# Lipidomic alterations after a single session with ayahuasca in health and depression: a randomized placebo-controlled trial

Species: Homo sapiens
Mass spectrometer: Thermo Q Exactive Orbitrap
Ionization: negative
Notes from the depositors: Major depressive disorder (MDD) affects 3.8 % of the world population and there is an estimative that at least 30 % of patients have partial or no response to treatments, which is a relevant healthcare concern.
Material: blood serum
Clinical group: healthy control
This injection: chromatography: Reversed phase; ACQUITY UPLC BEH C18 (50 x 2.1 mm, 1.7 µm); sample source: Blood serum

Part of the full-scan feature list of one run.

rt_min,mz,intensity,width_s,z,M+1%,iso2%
6.90,145.0870,8.0e4,38,-,-,-
6.91,233.9786,8.5e4,16,-,-,-
6.91,111.0200,7.8e4,19,-,-,-
6.93,142.0121,9.8e4,10,-,-,-
6.93,290.9060,8.4e4,26,-,-,-
6.95,174.9621,1.2e5,69,-,-,-
6.95,248.0799,9.9e4,15,-,-,-
6.95,369.3011,9.4e4,41,-,-,-
6.95,336.8937,8.8e4,39,-,-,-
6.97,465.2730,1.4e5,7,-,-,-
6.97,146.9599,1.2e5,7,-,-,-
6.97,387.2026,1.0e5,9,-,-,-
6.97,161.0456,8.9e4,27,-,-,-
6.97,336.9520,8.5e4,89,-,-,-
6.97,718.3518,7.8e4,10,-,-,-
6.98,141.0116,2.5e5,17,-,-,-
6.98,490.8731,8.1e4,24,-,-,-
6.98,234.9286,7.8e4,97,-,-,-
7.00,348.8757,1.5e5,117,-,-,-
7.00,131.0614,1.1e5,25,-,-,-
7.00,237.9505,1.0e5,105,-,-,-
7.01,268.9015,2.3e5,153,-,-,-
7.01,541.3354,1.3e5,7,-,-,-
7.02,480.3097,2.3e5,11,-,-,-
7.02,712.3361,1.6e5,10,-,-,-
7.02,330.9561,1.2e5,24,-,-,-
7.02,357.1920,9.7e4,34,-,-,-
7.02,364.9282,9.4e4,32,-,-,-
7.02,233.9786,8.0e4,28,-,-,-
7.03,530.3016,1.7e5,13,-,-,-
7.04,540.3304,3.3e5,12,-,-,-
7.04,297.2798,2.3e5,13,-,-,-
7.04,241.1809,8.8e4,47,-,-,-
7.06,597.2174,1.0e5,33,-,-,-
7.06,221.8003,7.8e4,8,-,-,-
7.07,295.9203,1.5e5,47,-,-,-
7.07,176.9810,8.4e4,22,-,-,-
7.08,403.3067,2.8e5,7,1,19,-
7.08,141.0114,2.3e5,26,-,-,-
7.09,139.0071,8.6e4,30,-,-,-
7.11,431.2286,8.4e4,21,-,-,-
7.11,479.3235,8.1e4,14,-,-,-
7.11,298.2467,8.0e4,10,-,-,-
7.12,285.2074,1.1e5,35,-,-,-
7.13,142.0121,1.0e5,8,-,-,-
7.13,345.1555,9.4e4,21,-,-,-
7.13,572.8051,7.9e4,35,-,-,-
7.14,141.0602,1.0e5,7,-,-,-
7.16,328.9590,2.4e5,119,-,-,-
7.16,347.8782,9.0e4,50,-,-,-
7.16,271.2281,9.0e4,15,-,-,-
7.17,140.9725,1.3e5,33,-,-,-
7.17,125.0432,1.0e5,41,-,-,-
7.17,234.9759,1.0e5,18,-,-,-
7.17,255.9606,8.9e4,13,-,-,-
7.17,412.9503,8.6e4,8,-,-,-
7.19,125.9000,1.3e5,17,-,-,-
7.19,624.2362,1.3e5,29,-,-,-
7.19,117.0558,9.2e4,7,-,-,-
7.19,543.2294,8.4e4,18,-,-,-
7.21,141.0244,1.3e5,81,-,-,-
7.21,582.3684,9.6e4,11,-,-,-
7.21,221.8004,7.8e4,14,-,-,-
7.22,401.2181,9.6e4,67,-,-,-
7.22,412.8738,9.3e4,7,-,-,-
7.23,816.5769,2.1e5,5,-,-,-
7.24,315.9273,3.0e5,115,-,-,-
7.24,217.0860,1.0e5,14,-,-,-
7.24,231.0873,8.0e4,20,-,-,-
7.25,267.2331,8.0e4,21,-,-,-
7.27,148.9701,2.4e5,113,-,-,-
7.27,372.8657,8.4e4,10,-,-,-
7.28,146.9582,1.2e5,6,-,-,-
7.29,662.3650,9.8e4,13,-,-,-
7.30,334.8967,2.1e5,116,-,-,-
7.30,141.0613,1.3e5,40,-,-,-
7.32,289.9087,1.4e5,74,-,-,-
7.32,257.2396,1.0e5,16,-,-,-
7.32,512.8385,9.5e4,13,-,-,-
7.33,129.0194,9.6e4,4,-,-,-
7.33,303.1451,7.9e4,10,-,-,-
7.34,146.9720,1.1e5,12,-,-,-
7.35,141.0124,1.9e5,4,-,-,-
7.38,539.3456,8.6e4,16,-,-,-
7.39,132.8679,4.0e5,180,-,-,-
7.39,141.0115,2.3e5,18,-,-,-
7.39,387.2026,9.2e4,16,-,-,-
7.40,117.0557,1.0e5,4,-,-,-
7.40,203.9827,1.0e5,140,-,-,-
7.40,246.9943,9.7e4,60,-,-,-
7.41,158.9754,3.8e5,14,-,-,-
7.41,381.0323,1.8e5,10,-,-,-
7.41,229.1444,1.0e5,44,-,-,-
7.41,669.2964,9.7e4,3,-,-,-
7.41,149.0607,9.2e4,22,-,-,-
7.41,445.2425,8.2e4,7,-,-,-
7.41,183.0047,8.2e4,6,-,-,-
7.41,415.2341,7.7e4,4,-,-,-
7.43,280.9741,3.7e5,16,-,-,-
7.43,593.2776,2.1e5,10,-,-,-
7.43,382.0293,1.3e5,10,-,-,-
7.43,227.0926,1.0e5,10,-,-,-
7.44,641.5723,2.4e5,4,-,-,-
7.44,689.5576,2.1e5,7,-,-,-
7.44,613.5407,1.6e5,7,-,-,-
7.44,673.4316,1.5e5,7,-,-,-
7.44,453.2887,1.5e5,11,-,-,-
7.44,169.0170,1.2e5,29,-,-,-
7.44,659.5505,1.1e5,10,-,-,-
7.44,483.2630,1.0e5,19,-,-,-
7.44,497.3154,1.0e5,12,-,-,-
7.44,245.1031,8.8e4,13,-,-,-
7.45,207.0121,2.2e5,11,-,-,-
7.45,531.2841,2.1e5,9,-,-,-
7.45,318.0367,1.9e5,11,-,-,-
7.45,400.9983,1.7e5,11,-,-,-
7.45,430.9914,1.5e5,5,-,-,-
7.45,389.1820,1.1e5,4,-,-,-
7.45,287.0445,9.1e4,7,-,-,-
7.46,377.0577,4.9e5,8,1,25,-
7.46,417.0963,3.5e5,8,-,-,-
7.46,492.2470,1.9e5,10,-,-,-
7.46,417.5429,1.6e5,9,-,-,-
7.46,140.9721,1.5e5,15,-,-,-
7.46,434.9322,1.2e5,27,-,-,-
7.46,303.1449,9.7e4,4,-,-,-
7.46,375.2021,9.6e4,9,-,-,-
7.46,483.3104,9.6e4,9,-,-,-
7.46,275.0263,9.2e4,67,-,-,-
7.46,185.0278,9.1e4,9,-,-,-
7.46,243.1601,9.0e4,10,-,-,-
7.46,223.0279,9.0e4,13,-,-,-
7.46,327.2541,8.9e4,18,-,-,-
7.46,399.2035,8.0e4,7,-,-,-
7.48,513.3023,3.7e5,9,-,-,-
7.48,445.2573,2.6e5,10,-,-,-
7.48,104.3319,2.3e5,7,-,-,-
7.48,400.3067,2.1e5,7,-,-,-
7.48,467.2862,1.5e5,27,-,-,-
7.48,203.0297,1.5e5,16,-,-,-
7.48,259.1189,1.4e5,11,-,-,-
7.48,515.2993,1.3e5,10,-,-,-
7.48,267.2331,1.2e5,3,-,-,-
7.48,412.9808,1.1e5,7,-,-,-
7.48,458.0107,1.1e5,7,-,-,-
7.48,187.1339,1.0e5,22,-,-,-
7.48,690.5598,1.0e5,7,-,-,-
7.48,139.0070,1.0e5,23,-,-,-
7.48,225.1132,1.0e5,15,-,-,-
7.48,401.3094,9.8e4,7,-,-,-
7.48,175.0975,9.3e4,52,-,-,-
7.48,343.1762,9.2e4,9,-,-,-
7.48,126.9872,9.1e4,13,-,-,-
7.48,441.0180,8.6e4,17,-,-,-
7.48,357.1556,8.1e4,8,-,-,-
7.49,490.2496,3.5e5,10,-,-,-
7.49,471.2812,3.3e5,9,-,-,-
7.49,183.0329,1.1e5,7,-,-,-
7.49,294.1793,1.1e5,12,-,-,-
7.49,298.1562,1.1e5,13,-,-,-
7.49,539.3462,1.1e5,6,-,-,-
7.49,259.1552,1.1e5,16,-,-,-
7.49,201.0767,1.0e5,9,-,-,-
7.49,319.0336,1.0e5,8,-,-,-
7.49,192.1394,9.9e4,27,-,-,-
7.49,173.0455,9.7e4,63,-,-,-
7.49,194.9280,9.6e4,10,-,-,-
7.49,140.9735,9.4e4,7,-,-,-
7.49,617.3240,8.7e4,7,-,-,-
7.49,437.0244,7.9e4,7,-,-,-
7.50,510.3284,1.8e5,11,-,-,-
7.50,252.9787,1.8e5,18,-,-,-
7.50,183.0047,1.2e5,6,-,-,-
7.50,241.1809,1.1e5,28,-,-,-
7.50,375.2933,9.3e4,13,-,-,-
7.50,142.9751,7.9e4,5,-,-,-
7.51,250.9815,4.6e5,72,-,-,-
7.51,514.3045,1.3e5,10,-,-,-
7.51,431.0291,1.1e5,10,-,-,-
7.51,226.1450,1.0e5,13,-,-,-
7.51,301.1294,9.0e4,22,-,-,-
7.53,168.0302,1.3e5,7,-,-,-
7.53,131.0713,1.1e5,30,-,-,-
7.53,149.0607,1.0e5,7,-,-,-
7.53,269.0131,9.9e4,15,-,-,-
7.53,283.1917,9.7e4,30,-,-,-
7.54,256.9579,8.3e4,12,-,-,-
7.55,256.9195,9.8e4,31,-,-,-
7.56,121.9441,3.8e5,43,-,-,-
7.56,125.9002,1.3e5,22,-,-,-
7.56,442.9797,9.9e4,15,-,-,-
7.56,227.0925,8.7e4,7,-,-,-
7.57,141.0245,1.1e5,19,-,-,-
7.59,216.9942,2.4e5,38,-,-,-
7.59,373.8976,1.4e5,29,-,-,-
7.59,165.0192,7.9e4,7,-,-,-
7.60,188.0353,1.2e5,71,-,-,-
7.60,423.3841,1.0e5,5,-,-,-
7.60,237.9505,8.6e4,13,-,-,-
7.61,223.7982,9.2e4,18,-,-,-
